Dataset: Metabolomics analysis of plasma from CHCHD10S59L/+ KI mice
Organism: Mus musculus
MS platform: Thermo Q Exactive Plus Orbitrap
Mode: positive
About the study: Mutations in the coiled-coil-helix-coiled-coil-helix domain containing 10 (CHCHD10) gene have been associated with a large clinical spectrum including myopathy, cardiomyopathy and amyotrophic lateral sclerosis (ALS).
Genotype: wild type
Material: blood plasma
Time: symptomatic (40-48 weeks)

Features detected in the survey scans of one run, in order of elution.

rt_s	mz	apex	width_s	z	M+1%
660	173.093	8.1e5	6	-	-
660	111.056	6.4e5	2	-	-
660	204.124	4.9e5	2	-	-
660	128.951	4.1e5	2	-	-
660	141.066	3.3e5	2	-	-
661	143.082	2.5e6	5	1	8
661	276.102	1.0e6	4	1	11
661	594.342	7.2e5	7	-	-
661	325.250	4.2e5	1	-	-
661	554.348	3.8e5	5	-	-
661	520.341	3.0e5	2	-	-
661	102.056	2.5e6	6	1	5
661	199.072	1.5e6	5	-	-
661	61.041	6.5e5	8	-	-
661	75.027	6.4e5	6	-	-
662	170.118	1.0e6	2	-	-
662	81.046	4.1e5	2	-	-
662	433.158	9.0e5	4	1	16
662	74.097	8.3e5	5	-	-
662	145.098	7.6e5	6	-	-
662	562.086	2.5e6	5	1	32
662	74.025	9.5e5	6	-	-
662	218.080	7.6e5	5	-	-
662	60.045	4.4e5	153	-	-
662	262.140	8.5e5	7	-	-
662	235.093	6.8e5	8	-	-
662	114.056	3.5e5	16	-	-
663	604.290	3.6e5	6	-	-
663	564.295	1.5e6	5	1	32
663	614.311	9.9e5	9	1	36
663	348.022	5.4e5	7	1	20
663	345.023	4.8e5	7	-	-
663	160.061	4.3e5	8	-	-
663	215.067	4.2e5	5	-	-
663	466.258	4.1e5	3	1	29
663	608.321	3.7e5	9	-	-
663	300.025	3.7e5	8	-	-
663	136.112	3.1e5	43	-	-
663	498.357	9.2e5	3	1	26
664	348.013	6.8e5	7	-	-
665	691.014	1.7e6	8	1	62
665	132.066	3.9e5	58	-	-
665	131.082	3.3e5	3	-	-
665	83.061	1.2e6	24	-	-
665	159.077	1.0e6	8	-	-
665	708.041	6.0e5	6	1	26
665	598.337	5.3e5	9	1	37
666	336.193	6.6e5	3	1	19
666	182.986	5.4e5	18	-	-
666	470.253	6.7e5	3	1	26
666	680.416	3.3e5	5	1	40
667	474.227	8.7e5	4	1	23
667	61.041	5.7e5	3	-	-
667	496.341	1.4e6	1	1	26
667	520.341	5.0e5	1	-	-
667	524.373	3.0e5	2	-	-
668	132.077	1.9e6	1	-	-
668	144.102	1.5e6	1	-	-
668	170.118	1.2e6	1	-	-
668	114.067	7.6e5	1	-	-
668	223.989	7.3e5	1	-	-
668	81.046	5.7e5	1	-	-
668	111.056	4.9e5	1	-	-
668	204.124	4.6e5	1	-	-
668	97.040	4.3e5	1	-	-
668	113.072	4.0e5	1	-	-
668	113.964	3.9e5	12	-	-
668	141.959	3.6e5	17	-	-
668	186.957	3.6e5	1	-	-
668	188.129	3.2e5	1	-	-
668	169.978	3.1e5	1	-	-
668	99.056	3.0e5	1	-	-
668	129.066	2.9e5	1	-	-
668	496.341	1.6e6	1	1	26
668	520.341	4.8e5	1	-	-
668	592.327	1.3e6	23	1	31
668	568.326	1.0e6	6	1	30
670	652.384	6.3e5	3	1	37
670	384.216	1.2e6	4	1	19
670	61.041	5.5e5	2	-	-
671	464.242	5.7e5	4	1	27
671	590.311	2.1e6	13	-	-
671	614.311	4.5e5	5	-	-
672	591.314	6.2e5	13	-	-
673	205.082	3.2e5	4	-	-
674	162.113	2.1e6	2	1	8
674	132.077	1.4e6	2	-	-
674	144.102	1.1e6	3	1	6
674	170.118	6.9e5	2	1	9
674	111.056	4.2e5	2	-	-
674	81.046	4.1e5	2	-	-
674	138.055	4.0e5	3	-	-
674	113.072	3.1e5	2	-	-
674	204.124	3.1e5	2	-	-
674	303.884	2.9e5	1	-	-
677	454.222	3.4e5	7	1	28
677	244.166	2.9e5	5	1	17
678	452.242	3.8e5	3	1	25
679	568.326	1.5e6	5	1	28
679	309.193	1.7e6	5	-	-
680	104.108	2.4e6	2	1	6
680	162.113	1.7e6	2	1	9
680	132.077	1.0e6	2	-	-
680	170.118	4.7e5	2	-	-
680	81.046	4.0e5	2	-	-
680	111.056	3.7e5	2	-	-
680	143.082	3.4e5	2	-	-
680	204.124	3.1e5	2	-	-
680	138.055	3.0e5	2	-	-
681	72.082	5.6e5	48	-	-
681	97.040	3.6e5	2	-	-
681	440.242	1.4e6	5	1	25
681	480.237	1.2e6	4	1	26
681	198.088	1.0e6	4	1	10
681	604.409	5.4e5	3	1	33
683	112.076	5.3e5	31	1	8
684	61.041	6.0e5	15	-	-
685	144.102	1.9e6	5	1	8
685	590.311	7.1e5	5	1	36
685	532.305	4.6e5	3	1	27
685	632.322	4.1e5	26	1	40
685	606.306	3.0e5	24	1	38
685	509.337	4.9e5	3	1	24
686	496.341	5.3e5	2	1	32
686	114.092	5.2e5	56	-	-
686	275.662	5.6e5	2	2	30
686	266.656	3.8e5	2	2	32
686	132.066	8.8e5	2	-	-
687	104.108	1.2e6	3	-	-
687	132.077	1.2e6	3	-	-
687	170.118	4.0e5	3	-	-
687	173.093	3.0e5	3	-	-
687	132.066	1.1e6	3	1	7
687	61.041	6.1e5	2	-	-
687	247.093	5.2e5	5	1	11
687	450.227	2.2e6	4	1	24
687	229.119	1.9e6	6	1	12
688	622.301	4.2e5	8	-	-
688	144.983	3.8e5	6	-	-
688	235.093	2.3e6	6	-	-
688	442.221	8.4e5	3	1	21
688	370.200	4.5e5	3	1	16
688	124.087	3.8e5	55	-	-
688	383.966	3.4e5	9	-	-
688	367.993	5.1e5	42	-	-
689	143.082	8.1e5	5	1	8
689	61.041	6.0e5	1	-	-
689	480.237	5.0e5	4	1	30
690	448.211	1.7e6	5	1	23
690	550.315	7.8e5	4	1	32
690	566.311	5.9e5	6	1	31
690	466.222	4.4e5	5	1	24
691	86.061	5.3e5	20	-	-
691	112.076	4.9e5	14	-	-
691	152.071	4.0e5	5	-	-
691	464.242	5.9e5	4	1	29
691	504.829	5.3e5	4	2	56
694	104.108	1.2e6	2	1	6
694	144.102	1.1e6	4	-	-
694	132.077	7.3e5	2	1	4
694	216.064	4.2e5	4	-	-
696	438.226	2.1e6	4	1	22
697	691.014	6.8e5	29	1	61
698	260.140	3.2e5	14	-	-
698	212.103	1.4e6	4	1	11
698	462.227	1.1e6	4	-	-
698	426.227	4.3e5	5	1	19
699	100.076	4.0e5	98	1	8
700	466.221	4.2e5	4	1	25
700	104.108	1.5e6	2	1	5
700	132.077	6.5e5	2	-	-
700	61.041	6.1e5	32	-	-
700	170.118	3.5e5	2	-	-
701	70.066	4.4e5	23	-	-
701	608.321	8.2e5	9	1	34
704	86.061	5.3e5	22	-	-
705	496.341	4.0e5	2	1	29
706	132.077	6.4e5	3	-	-
706	112.076	4.8e5	3	-	-
706	170.118	4.0e5	3	-	-
706	141.066	1.5e6	5	1	7
706	424.211	4.9e5	4	1	18
707	143.997	4.2e5	5	-	-
707	104.108	1.2e6	3	1	5
710	112.076	4.9e5	6	-	-
710	434.195	1.3e6	5	1	22
711	132.077	3.3e5	4	-	-
711	428.206	3.3e5	3	1	15
712	102.092	3.6e5	52	-	-
713	440.242	6.2e5	4	1	22
714	448.211	4.6e5	4	1	22
714	478.221	7.6e5	4	-	-
716	72.082	4.8e5	11	-	-
717	70.066	4.2e5	33	-	-
717	571.345	3.7e5	38	-	-
718	132.077	5.1e5	3	-	-
718	170.118	3.6e5	4	-	-
718	136.112	3.0e5	48	-	-
719	570.342	1.3e6	37	-	-
719	86.061	5.1e5	2	-	-
